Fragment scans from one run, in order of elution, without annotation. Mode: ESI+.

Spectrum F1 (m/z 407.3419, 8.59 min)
x: [96.0786,112.8856,116.9836,124.9986,128.9724,137.1299,141.1252,145.9646,149.1278,161.1388,175.9434,182.0820,183.0824,184.0744,185.0767,191.9709,194.1917,195.0905,196.0883,203.1828,225.0378,255.9286,264.2691,312.9404,344.2930,376.7251,398.8437,407.3421]
intensity: [3,3,4,4,3,4,3,3,3,3,3,14,3,12,4,3,4,6,3,3,3,4,17,3,3,3,3,100]

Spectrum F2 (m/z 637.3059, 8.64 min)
x: [135.9013,136.9764,147.1159,168.0396,175.1402,205.0460,239.0455,254.2397,261.0005,264.2748,265.2763,295.1060,295.1151,327.3661,337.0327,338.0310,339.2962,339.3427,393.0842,407.3006,441.3584,525.1852,526.1863,553.2730,554.3162,581.2401,582.2515,637.3057]
intensity: [12,12,10,11,12,13,11,10,10,11,11,11,10,10,22,16,16,10,38,10,10,22,14,12,10,100,44,23]

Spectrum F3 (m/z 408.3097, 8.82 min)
x: [82.0617,86.1100,93.0659,94.0234,103.0841,108.0573,108.0821,120.0851,122.0602,125.0009,127.1145,136.0728,178.1219,182.0848,183.0891,184.0726,192.1367,195.0967,205.0488,221.1779,224.1977,236.1646,250.1745,264.2683,266.1717,312.1218,368.3879,406.1941]
intensity: [20,25,19,28,16,18,15,18,16,35,18,15,35,53,16,100,15,18,19,17,25,18,64,46,19,17,19,16]

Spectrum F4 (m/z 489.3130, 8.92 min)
x: [101.0717,109.1013,119.0526,148.9677,156.0919,171.0109,184.0695,199.2129,201.0521,201.1085,202.0539,207.0251,210.1931,210.2132,225.0498,240.2659,255.1185,290.2804,307.1200,363.1635,369.1437,375.2914,384.3606,429.1618,447.2580,447.4010,451.3283,489.3118]
intensity: [7,7,9,6,6,8,9,9,10,8,6,9,6,7,7,6,8,9,9,16,8,7,9,7,6,8,6,100]

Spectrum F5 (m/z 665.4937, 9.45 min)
x: [87.0387,122.1063,125.0987,147.1343,191.1429,223.2017,228.1318,237.0720,256.2691,259.2083,265.2795,298.2733,311.2940,316.2054,319.3201,355.2151,409.2848,417.1969,419.1440,495.2610,496.2590,503.4919,551.3202,565.3218,602.5690,603.5648,663.4761,665.4927]
intensity: [13,12,15,12,14,12,13,13,10,13,11,11,13,17,12,14,12,12,11,13,13,13,14,12,13,11,11,100]

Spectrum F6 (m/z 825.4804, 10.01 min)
x: [86.0971,184.0738,185.0775,237.1822,282.1955,294.2155,305.9770,306.9817,477.3652,502.4868,508.3769,522.2639,551.5302,640.5363,642.5200,645.4963,648.6415,666.4717,685.6103,687.6190,725.5458,754.5237,755.6002,763.5056,766.4855,823.0037,823.5938,825.4796]
intensity: [13,100,25,13,13,12,87,22,13,16,14,13,12,12,14,15,12,14,12,15,14,12,12,13,12,15,18,18]

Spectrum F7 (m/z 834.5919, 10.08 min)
x: [96.9928,117.0870,125.0165,125.1610,146.9857,176.1730,184.0740,185.0753,186.0707,211.1048,216.1311,282.2758,283.0211,284.0052,397.4004,463.2134,514.2206,548.5654,565.5536,647.4988,744.7932,747.4887,772.5020,776.5910,780.5355,831.5762,831.7066,832.5752]
intensity: [8,8,9,7,8,6,100,8,9,6,7,6,7,6,7,6,7,7,7,7,6,7,9,16,7,7,6,7]

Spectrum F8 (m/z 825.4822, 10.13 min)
x: [104.1019,137.1323,164.0081,177.1094,184.0720,186.0761,206.8947,246.9113,264.2662,305.9821,306.9775,310.2423,469.3643,476.1631,507.4005,639.5709,640.6069,685.5970,687.6165,690.2717,754.5291,764.4841,782.5622,822.5421,822.5897,823.5791,823.8767,825.4837]
intensity: [11,10,10,10,100,12,10,16,11,38,16,14,11,10,13,12,14,12,11,13,12,16,11,10,15,17,10,27]

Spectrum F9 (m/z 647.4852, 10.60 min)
x: [83.0841,87.0460,142.0028,172.9792,177.1453,231.1744,251.1713,261.2183,282.2748,286.1598,313.2677,313.2994,334.2137,335.2187,336.2134,355.2938,391.2432,392.2417,395.2237,439.3019,444.3368,457.2982,521.3763,523.4572,544.5732,645.4666,645.6884,647.4828]
intensity: [10,13,12,10,13,10,10,11,11,10,10,11,11,25,12,12,18,10,13,12,11,10,10,12,13,100,12,98]

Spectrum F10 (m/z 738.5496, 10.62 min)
x: [101.0976,109.0992,117.9596,162.9557,164.0097,164.1123,165.1147,165.1530,184.0706,225.1629,240.2410,282.2822,313.2792,439.3428,465.3673,508.3452,524.6946,575.5096,579.5128,599.5052,600.4973,654.3695,673.5033,694.6232,697.4694,719.7797,736.4445,738.5447]
intensity: [6,5,5,5,5,5,6,6,18,5,5,6,8,9,5,5,7,6,5,17,9,5,8,5,7,5,6,100]

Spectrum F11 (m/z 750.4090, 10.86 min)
x: [87.1017,109.0973,157.1219,184.0724,197.1283,217.1025,233.0219,233.1790,238.0250,265.2602,320.2944,343.1693,361.2657,451.3539,503.5260,592.4625,602.1010,606.5620,621.1307,654.5535,705.4728,709.3812,710.3827,710.4886,711.3817,714.3725,747.5149,748.5141]
intensity: [12,25,14,100,11,14,16,13,14,12,13,17,11,13,16,12,14,25,13,14,15,92,41,15,56,13,15,17]

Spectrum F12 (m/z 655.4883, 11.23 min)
x: [120.9886,133.0865,146.1017,151.1545,163.1488,175.1087,177.1109,233.0340,243.2299,243.2951,263.2340,278.2226,299.3111,311.2971,315.0083,369.0025,374.2294,375.2568,430.3280,454.7809,492.3037,498.4890,579.6378,588.5181,600.5165,653.5162,653.5703,655.4869]
intensity: [16,12,13,15,13,13,12,18,14,11,13,12,13,13,12,16,12,13,15,13,13,12,11,15,12,13,12,100]

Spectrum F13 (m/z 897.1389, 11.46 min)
x: [87.0423,101.0937,115.0737,117.0937,145.0842,190.9039,192.1584,200.1217,203.1241,215.1677,229.1479,258.1667,273.1875,287.6852,308.2358,352.2505,371.7647,378.2538,401.0146,403.2549,406.8996,516.3594,571.4212,762.4902,769.5620,806.5211,895.4568,897.1282]
intensity: [100,13,15,25,18,14,13,30,34,13,12,23,15,15,12,13,16,14,14,14,14,14,12,14,12,13,13,17]

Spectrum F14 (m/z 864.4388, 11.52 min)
x: [78.0914,87.0422,99.0434,119.0855,121.0913,142.1188,146.9805,258.1595,263.1242,315.1527,349.2533,427.2511,428.2532,429.2520,430.2595,431.2514,516.3635,542.2791,545.4547,569.3793,576.3032,625.6365,657.5925,779.7061,781.5536,794.6119,843.4556,864.4360]
intensity: [18,16,16,50,15,15,14,14,14,17,13,17,15,25,37,14,15,15,13,14,22,16,13,15,14,14,15,100]

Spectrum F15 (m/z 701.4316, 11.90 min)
x: [87.0960,114.0566,121.0979,123.0858,137.1299,149.0453,184.0731,184.8875,308.2287,337.2758,355.0682,365.2241,368.3459,370.3669,487.4902,495.3914,517.4438,568.3210,587.4841,633.6824,645.3685,646.3717,647.3746,666.5745,682.5325,686.3757,698.4860,698.7371]
intensity: [10,14,13,14,11,11,69,14,10,11,26,12,12,12,14,12,12,13,10,11,100,47,24,10,12,10,11,11]

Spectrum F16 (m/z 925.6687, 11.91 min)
x: [87.0419,101.0657,200.1278,203.1306,204.0907,215.1443,229.1429,256.1991,258.1610,259.1635,261.1776,262.1739,287.1863,394.2679,396.2518,467.8495,493.3273,586.4149,755.5784,758.5593,790.9422,863.6054,922.0122,922.1211,922.5879,923.0131,923.6995,924.0026]
intensity: [15,11,13,15,10,13,20,12,25,15,17,10,10,9,11,13,12,12,10,10,10,11,100,14,15,35,18,19]

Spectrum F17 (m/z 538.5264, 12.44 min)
x: [85.0250,136.9205,148.0325,190.0259,196.0327,209.0331,220.0883,221.2369,251.8269,252.2693,253.2669,256.2672,264.2679,265.2731,266.2775,281.2915,282.2787,283.2872,284.2897,297.2853,299.3040,313.1866,317.2134,365.1974,499.3989,536.6201,536.6509,538.5333]
intensity: [11,10,10,10,9,12,10,11,10,11,12,9,85,13,12,21,100,16,11,10,15,10,11,11,12,9,11,14]

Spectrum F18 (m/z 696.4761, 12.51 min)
x: [93.0667,101.0756,110.0668,137.1182,147.1173,161.1337,184.8874,201.0773,201.1167,232.8911,252.2245,261.1769,281.3344,313.1936,329.3145,369.3707,371.1743,384.3408,473.2738,495.0283,560.5016,561.5048,562.4608,562.5114,611.0397,646.6530,693.5234,694.6258]
intensity: [11,13,9,13,10,12,9,10,9,9,9,10,10,9,10,15,9,16,10,11,100,31,9,18,9,9,9,52]

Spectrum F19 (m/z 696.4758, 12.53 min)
x: [117.1170,120.9623,131.0372,158.0199,171.1251,178.1087,200.1538,209.0848,245.2428,255.0071,261.1673,325.3154,327.3551,342.1899,354.9863,372.2895,531.3452,557.4183,560.5026,561.5048,561.6125,562.5063,611.4722,617.3752,631.5571,638.5502,653.5866,694.6329]
intensity: [13,16,11,12,13,13,11,10,12,11,11,10,10,11,10,10,10,10,100,52,11,10,10,10,11,10,11,21]

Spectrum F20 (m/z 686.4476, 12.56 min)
x: [132.0724,133.1071,139.0782,148.9798,208.1259,216.1397,221.1306,285.1988,309.1647,309.2014,318.8336,336.4085,337.9635,377.3351,394.9786,417.2455,421.2302,558.4845,560.5032,560.5611,561.5081,562.4975,616.5855,618.6307,660.4351,683.5507,683.7341,684.6492]
intensity: [10,11,9,12,12,10,7,9,13,10,12,9,8,8,8,10,8,7,100,8,40,10,10,7,11,9,8,8]

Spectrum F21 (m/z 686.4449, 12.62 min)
x: [119.1024,120.9623,131.0305,167.1465,174.1523,177.1108,177.1611,178.0910,215.1617,230.2443,284.2662,300.0060,303.1197,310.1826,310.3086,342.0246,397.2217,449.3791,518.3484,519.1090,560.0027,560.5031,560.5815,561.5080,577.5192,648.6464,683.5142,684.5892]
intensity: [10,10,8,11,10,9,8,8,8,13,8,8,8,8,11,9,10,8,8,9,9,100,11,53,11,9,8,12]

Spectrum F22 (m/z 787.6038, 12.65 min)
x: [87.0477,99.1107,107.0800,145.9906,164.0079,164.0334,184.0727,184.2177,185.0715,193.0825,200.1369,226.9502,228.1227,483.3691,484.3699,493.3756,505.3565,531.3636,560.5021,561.5056,561.5398,600.4965,640.4102,640.5057,649.5015,774.6241,785.5963,787.6038]
intensity: [11,7,6,7,7,6,100,6,10,6,8,7,6,6,6,6,7,9,14,13,6,7,7,7,12,6,9,21]

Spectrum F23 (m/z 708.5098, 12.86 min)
x: [95.0835,139.1134,184.0718,197.1196,226.9503,248.9331,256.2372,256.9600,304.9221,306.9874,339.0277,369.3498,425.1230,437.9445,495.2653,505.7224,551.3271,552.3322,553.3357,591.4919,607.3903,608.4026,608.5120,609.3941,663.4550,664.4573,665.4733,705.4314]
intensity: [14,12,26,15,12,13,12,17,17,12,13,13,13,14,83,13,98,14,13,17,100,49,12,25,34,31,17,19]

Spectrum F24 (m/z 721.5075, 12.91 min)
x: [92.0455,146.9800,180.0915,185.0795,225.1661,239.2439,243.9358,252.8817,339.2896,394.2441,551.3344,552.3333,588.5300,591.4963,605.5422,607.3942,608.3926,623.5650,656.2170,663.4449,666.4891,682.4753,685.4379,685.6780,686.4468,687.7825,703.4521,719.5157]
intensity: [4,4,5,6,4,4,4,4,5,4,10,5,4,6,4,7,5,4,4,7,8,5,100,4,11,4,5,4]

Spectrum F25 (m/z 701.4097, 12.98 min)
x: [117.0911,119.0611,141.1582,159.9649,166.0943,184.0724,185.0765,186.0704,205.1026,216.9204,221.2219,226.9531,234.1881,235.1992,321.0982,321.9572,324.6630,351.1277,384.1379,399.2325,511.4016,558.9818,561.5367,581.3706,685.4182,697.5964,699.5859,701.4034]
intensity: [12,6,11,8,7,100,8,7,7,9,8,8,10,8,7,9,6,8,7,6,6,6,8,8,11,6,6,29]

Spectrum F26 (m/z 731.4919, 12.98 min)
x: [133.0863,135.0011,141.0779,151.1493,169.1647,176.1463,181.1974,184.0734,185.0738,294.9930,308.7171,324.9890,489.5038,551.3264,591.5665,607.3787,617.5078,663.4701,685.4324,685.5626,686.4383,686.5319,687.4418,688.4429,688.5424,689.4528,691.4200,727.4653]
intensity: [5,4,4,4,4,5,4,11,4,4,5,5,5,4,4,7,6,5,4,4,100,4,99,23,6,6,4,4]

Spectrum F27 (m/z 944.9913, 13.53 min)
x: [243.9182,270.1578,300.1985,330.9360,392.1505,421.9072,486.7656,570.3704,616.0912,652.7225,654.7556,662.6787,710.6354,721.3319,726.8467,756.6760,758.6403,772.6055,777.7470,782.5442,799.5402,812.7640,841.4792,844.9368,855.5964,889.6470,890.6968,944.9855]
intensity: [64,58,100,47,60,47,66,53,66,55,53,64,81,46,52,83,58,66,75,53,60,57,60,57,60,64,61,95]

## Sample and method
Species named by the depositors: Homo sapiens
Acquired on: maXis
Study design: Cultured microbial communities from cystic fibrosis sputum were grown in tubes and sectioned along an oxygen gradient. Tubes were treated with antibiotics (tobramycin) or left untreated, and sections were profiled by LC-MS.
Preparation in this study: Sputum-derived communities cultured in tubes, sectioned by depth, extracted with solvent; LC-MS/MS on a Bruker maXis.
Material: sputum culture section
Treatment: tobramycin
Data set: 3D WinCF Tubes
